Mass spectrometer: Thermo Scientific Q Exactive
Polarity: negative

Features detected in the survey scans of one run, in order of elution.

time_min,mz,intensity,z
1.06,142.925,1.7e5,-
1.06,204.942,8.7e4,-
1.06,100.926,5.7e4,-
1.07,161.936,2.7e5,-
1.07,134.895,4.4e4,-
1.08,162.934,7.0e4,-
1.08,141.928,4.5e4,-
1.08,168.013,4.1e4,-
1.09,143.916,2.8e5,-
1.09,203.946,4.2e4,-
1.10,101.981,4.4e4,-
1.12,672.150,1.9e5,-
1.12,114.934,1.3e5,-
1.12,735.119,1.3e5,-
1.12,433.140,1.1e5,-
1.12,746.167,1.1e5,-
1.13,117.929,3.0e5,-
1.13,598.130,2.6e5,-
1.13,671.108,2.2e5,-
1.13,524.111,2.1e5,-
1.13,118.927,7.9e4,-
1.13,435.276,6.1e4,-
1.14,607.094,3.2e5,1
1.14,455.191,2.6e5,-
1.14,436.272,2.4e5,-
1.14,457.226,1.6e5,-
1.14,507.084,1.4e5,-
1.14,655.421,1.2e5,-
1.14,581.049,1.1e5,-
1.14,227.004,1.0e5,-
1.14,454.194,8.8e4,-
1.14,621.110,8.1e4,-
1.15,387.097,4.0e5,-
1.15,250.145,3.9e5,-
1.15,521.082,3.4e5,1
1.15,150.009,2.9e5,-
1.15,421.227,2.7e5,-
1.15,427.287,2.6e5,-
1.15,293.179,2.4e5,-
1.15,413.272,1.3e5,-
1.15,307.195,1.1e5,-
1.15,344.174,8.6e4,-
1.15,196.011,7.8e4,-
1.16,461.348,3.4e5,1
1.16,694.567,2.6e5,-
1.16,507.030,2.2e5,1
1.16,413.291,2.0e5,-
1.16,543.081,2.0e5,-
1.16,417.051,1.9e5,-
1.16,389.076,1.9e5,-
1.16,279.163,1.9e5,-
1.16,417.594,1.9e5,-
1.16,167.020,1.8e5,-
1.16,226.007,1.3e5,-
1.16,372.275,1.2e5,-
1.16,669.163,1.1e5,-
1.16,352.213,1.0e5,-
1.16,373.100,1.0e5,-
1.16,445.084,9.1e4,-
1.16,461.291,8.5e4,-
1.16,173.025,7.9e4,-
1.16,463.095,7.2e4,-
1.16,373.187,6.8e4,-
1.17,491.359,4.0e5,1
1.17,415.306,3.3e5,1
1.17,415.288,2.5e5,1
1.17,479.070,2.0e5,-
1.17,357.014,1.6e5,-
1.17,672.137,1.4e5,-
1.17,431.032,1.3e5,-
1.17,467.243,1.2e5,-
1.17,238.943,1.1e5,-
1.17,180.034,1.0e5,-
1.17,493.085,9.7e4,-
1.17,226.025,9.2e4,-
1.18,319.231,2.7e5,-
1.18,466.302,2.1e5,-
1.18,309.174,1.8e5,-
1.18,242.056,1.6e5,-
1.18,864.575,1.1e5,-
1.18,282.995,1.1e5,-
1.18,365.342,1.0e5,-
1.18,436.291,9.7e4,-
1.18,723.595,9.5e4,-
1.18,429.073,7.6e4,-
1.18,445.353,6.7e4,-
1.19,445.199,2.9e5,-
1.19,433.012,2.4e5,-
1.19,249.150,2.0e5,-
1.19,74.990,1.8e5,-
1.19,639.501,1.0e5,-
1.19,92.022,9.4e4,-
1.19,136.863,9.1e4,-
1.19,91.957,7.8e4,-
1.20,298.047,3.6e5,-
1.20,840.575,3.1e5,1
1.20,315.058,2.7e5,-
1.20,321.174,2.7e5,-
1.20,299.081,2.2e5,-
1.20,205.160,2.0e5,-
1.20,432.221,1.8e5,-
1.20,451.306,1.5e5,-
1.20,389.160,1.3e5,-
1.20,443.247,1.2e5,-
1.20,420.330,1.0e5,-
1.20,388.097,9.5e4,-
1.21,496.045,3.1e5,-
1.21,343.170,3.0e5,-
1.21,223.134,2.8e5,-
1.21,405.286,2.6e5,-
1.21,309.280,2.4e5,-
1.21,358.993,2.0e5,-
1.21,215.967,1.8e5,-
1.21,297.280,1.7e5,-
1.21,273.127,1.6e5,-
1.21,410.801,1.2e5,-
1.21,363.202,1.1e5,-
1.21,237.150,1.1e5,-
1.21,376.271,1.1e5,-
1.22,343.285,3.8e5,-
1.22,611.526,3.3e5,-
1.22,300.026,3.1e5,-
1.22,221.155,3.0e5,-
1.22,486.080,3.0e5,-
1.22,301.006,2.4e5,-
1.22,433.050,2.4e5,-
1.22,339.290,2.1e5,-
1.22,305.049,2.1e5,-
1.22,375.025,1.9e5,-
1.22,412.065,1.7e5,-
1.22,321.044,1.5e5,-
1.22,395.244,1.4e5,-
1.22,218.980,1.2e5,-
1.22,236.096,9.9e4,-
1.23,227.202,3.6e5,-
1.23,578.346,3.6e5,-
1.23,241.039,2.8e5,-
1.23,248.080,2.3e5,-
1.23,241.217,2.3e5,-
1.23,280.094,1.2e5,-
1.23,206.057,1.0e5,-
1.23,321.155,9.6e4,-
1.23,144.075,7.1e4,-
1.23,191.180,3.4e5,-
1.23,213.150,3.1e5,-
1.23,330.174,3.0e5,-
1.23,304.159,2.4e5,-
1.23,313.238,2.2e5,-
1.23,239.129,2.2e5,-
1.23,514.284,2.1e5,-
1.23,257.176,1.9e5,-
1.23,272.169,1.9e5,-
1.23,286.185,1.8e5,-
1.23,480.309,1.7e5,-
1.23,311.223,1.7e5,-
1.23,189.165,1.6e5,-
1.23,305.161,1.6e5,-
1.23,155.108,1.5e5,-
1.23,236.105,1.3e5,-
1.23,227.129,1.3e5,-
1.23,295.228,1.1e5,-
1.23,373.187,1.1e5,-
1.23,161.936,9.9e4,-
1.24,258.153,3.6e5,-
1.24,245.103,3.6e5,-
1.24,317.160,2.7e5,-
1.24,201.113,2.7e5,-
1.24,289.129,2.7e5,-
1.24,335.171,2.7e5,-
1.24,299.202,2.6e5,-
1.24,138.988,2.5e5,-
1.24,275.150,2.5e5,-
1.24,333.155,2.5e5,-
1.24,309.171,2.4e5,-
1.24,303.145,2.3e5,-
1.24,276.127,2.2e5,-
1.24,257.139,2.2e5,-
1.24,275.114,2.1e5,-
1.24,349.187,2.1e5,-
1.24,361.182,2.1e5,-
1.24,253.145,2.0e5,-
1.24,229.108,2.0e5,-
1.24,200.986,2.0e5,-
1.24,285.207,2.0e5,-
1.24,331.176,1.9e5,-
1.24,271.119,1.9e5,-
1.24,240.106,1.8e5,-
1.24,315.145,1.7e5,-
1.24,193.123,1.7e5,-
1.24,315.181,1.6e5,-
1.24,241.145,1.6e5,-
1.24,347.171,1.6e5,-
1.24,391.198,1.6e5,-
1.24,193.087,1.5e5,-
1.24,229.144,1.4e5,-
1.24,231.124,1.4e5,-
1.24,299.150,1.4e5,-
1.24,287.150,1.4e5,-
1.24,241.108,1.4e5,-
1.24,285.134,1.4e5,-
1.24,247.119,1.3e5,-
1.24,351.166,1.2e5,-
1.24,389.218,1.2e5,-
1.24,283.191,1.2e5,-
1.24,241.181,1.1e5,-
1.24,375.203,1.1e5,-
1.24,512.268,1.1e5,-
1.24,405.213,1.0e5,-
1.24,365.182,9.2e4,-
1.24,289.166,9.1e4,-
1.24,345.155,8.8e4,-
1.25,173.045,3.3e5,-
1.25,203.092,3.2e5,-
1.25,314.975,2.1e5,-
1.25,164.035,1.6e5,-
1.25,215.129,1.4e5,-
1.25,182.921,1.4e5,-
1.25,257.103,1.4e5,-
1.25,207.139,1.3e5,-
1.25,261.134,1.3e5,-
1.25,243.160,1.2e5,-
1.25,227.092,9.4e4,-
1.25,187.134,9.0e4,-
1.25,213.113,8.5e4,-
1.26,93.035,3.8e5,-
1.26,133.051,2.5e5,-
1.26,189.077,1.5e5,-
1.26,143.035,1.4e5,-
1.26,144.067,1.3e5,-
1.26,127.051,8.1e4,-
1.26,120.987,6.6e4,-
1.27,173.082,2.9e5,-
1.27,127.997,2.2e5,-
1.27,191.092,2.2e5,-
1.27,153.982,2.0e5,-
1.27,187.061,2.0e5,-
1.27,286.974,1.0e5,-
1.27,130.060,9.6e4,-
1.27,133.992,9.3e4,-
1.27,156.001,9.2e4,-
1.27,154.051,8.9e4,-
1.27,156.067,7.4e4,-
1.27,111.009,7.1e4,-
1.27,121.072,6.8e4,-
1.27,203.032,6.5e4,-
1.28,201.077,3.8e5,-
1.28,161.082,3.5e5,-
1.28,175.061,3.4e5,-
1.28,456.182,3.3e5,1
1.28,157.871,2.9e5,-
1.28,219.087,2.3e5,-
1.28,412.192,2.1e5,-
1.28,115.004,1.8e5,-
1.28,147.066,1.8e5,-
1.28,158.082,1.5e5,-
1.28,256.996,1.3e5,-
1.28,162.020,1.2e5,-
1.28,166.014,1.1e5,-
1.28,153.017,1.0e5,-
1.28,203.930,9.5e4,-
1.28,152.035,8.1e4,-
1.28,221.082,7.5e4,-
1.28,185.045,6.7e4,-
1.28,132.982,6.6e4,-
1.28,151.061,5.7e4,-
1.29,149.945,2.5e5,-
1.29,94.972,2.3e5,-
1.29,159.869,2.0e5,-
1.29,173.956,1.5e5,-
1.29,128.045,1.4e5,-
1.29,246.008,1.3e5,-
1.29,90.028,1.2e5,-
1.30,454.188,3.7e5,-
1.30,129.019,3.6e5,-
1.30,143.991,3.0e5,-
1.30,202.026,2.8e5,-
1.30,117.019,2.3e5,-
1.30,103.957,1.7e5,-
1.30,381.009,1.5e5,-
1.30,235.974,1.3e5,-
1.30,387.026,1.2e5,-
1.30,157.994,9.1e4,-
1.30,203.056,9.0e4,-
1.30,484.213,8.9e4,-
1.30,156.912,8.8e4,-
1.30,179.035,8.3e4,-
1.30,184.919,7.7e4,-
1.30,140.036,7.0e4,-
1.30,164.072,6.8e4,-
1.30,144.916,6.8e4,-
1.30,128.933,6.7e4,-
1.30,160.061,6.6e4,-
1.30,149.061,5.6e4,-
1.31,171.958,3.8e5,-
1.31,116.035,2.1e5,-
1.31,220.996,1.5e5,-
1.31,130.051,1.4e5,-
1.31,135.971,1.4e5,-
1.31,179.919,1.3e5,-
1.31,180.813,9.1e4,-
1.31,168.030,8.2e4,-
1.31,224.803,7.8e4,-
1.31,108.046,7.1e4,-
1.32,178.815,4.0e5,-
1.32,176.817,2.8e5,-
1.32,182.922,1.9e5,-
1.32,72.993,1.5e5,-
1.32,180.813,9.7e4,-
1.32,77.015,9.5e4,-
1.32,76.012,9.4e4,-
1.32,115.921,8.9e4,-
1.32,177.092,5.8e4,-
1.33,169.849,3.4e5,-
1.33,159.030,2.9e5,-
1.33,167.851,2.3e5,-
1.33,283.028,2.0e5,-
1.33,84.951,1.9e5,-
1.33,345.015,1.6e5,-
1.33,178.880,1.4e5,-
1.33,224.023,1.2e5,-
1.33,146.046,1.2e5,-
1.33,201.822,1.1e5,-
1.33,171.848,1.0e5,-
1.33,239.033,9.9e4,-
1.33,172.098,8.7e4,-
1.33,144.992,8.7e4,-
1.33,316.979,8.3e4,-
1.33,338.999,8.3e4,-
1.33,164.042,8.0e4,-
1.33,153.031,7.6e4,-
1.33,199.824,7.6e4,-
1.33,199.061,7.2e4,-
1.33,180.879,7.2e4,-
1.33,156.998,7.1e4,-
1.33,187.905,6.7e4,-
1.33,368.977,6.4e4,-
1.33,139.015,5.8e4,-
1.33,75.029,5.7e4,-
1.34,114.936,4.0e5,-
1.34,328.984,1.5e5,-
1.34,192.049,1.5e5,-
1.34,118.030,8.9e4,-
1.34,142.917,8.9e4,-
1.34,123.009,7.6e4,-
1.34,215.010,7.4e4,-
1.34,205.072,7.0e4,-
1.34,125.024,6.8e4,-
1.34,160.070,6.3e4,-
1.34,136.991,5.7e4,-
1.34,152.047,5.5e4,-
1.34,124.984,5.3e4,-
1.35,333.091,1.7e5,-
1.35,116.935,1.7e5,-
1.35,161.045,1.3e5,-
1.35,110.976,1.1e5,-
1.35,126.936,9.9e4,-
1.35,243.992,8.7e4,-
1.35,182.046,6.6e4,-
1.35,143.023,6.1e4,-
1.35,181.014,5.6e4,-
1.35,122.061,4.4e4,-
1.36,183.005,1.8e5,-
1.36,131.035,1.3e5,-
1.36,182.009,1.3e5,-
1.36,146.025,8.7e4,-
1.36,140.919,8.5e4,-
1.36,191.056,4.7e4,-
1.37,144.045,2.8e5,-
1.37,232.975,1.0e5,-
1.38,427.169,1.7e5,-
1.38,127.015,7.7e4,-
1.38,238.969,5.1e4,-
1.38,124.905,3.8e4,-
1.39,119.947,3.1e5,-
1.39,393.278,2.1e5,-
1.39,165.837,1.5e5,-
1.39,198.975,4.6e4,-
1.40,121.944,1.2e5,-
1.40,187.861,9.9e4,-
1.40,395.275,7.8e4,-
1.40,515.287,5.3e4,-
1.41,189.861,3.7e5,-
1.41,191.859,2.2e5,-
1.41,221.852,1.5e5,-
1.41,143.868,1.3e5,-
1.41,268.801,1.1e5,-
1.41,191.857,1.0e5,-
1.41,266.804,8.7e4,-
1.41,189.858,6.6e4,-
1.41,179.842,5.7e4,-
1.41,84.009,5.3e4,-
1.41,123.858,4.8e4,-
1.41,118.993,4.6e4,-
1.42,203.799,3.5e5,-
1.42,136.862,2.5e5,-
1.42,151.874,2.5e5,-
1.42,120.038,1.9e5,-
1.42,92.034,1.2e5,-
1.42,158.863,6.9e4,-
1.42,221.067,4.9e4,-
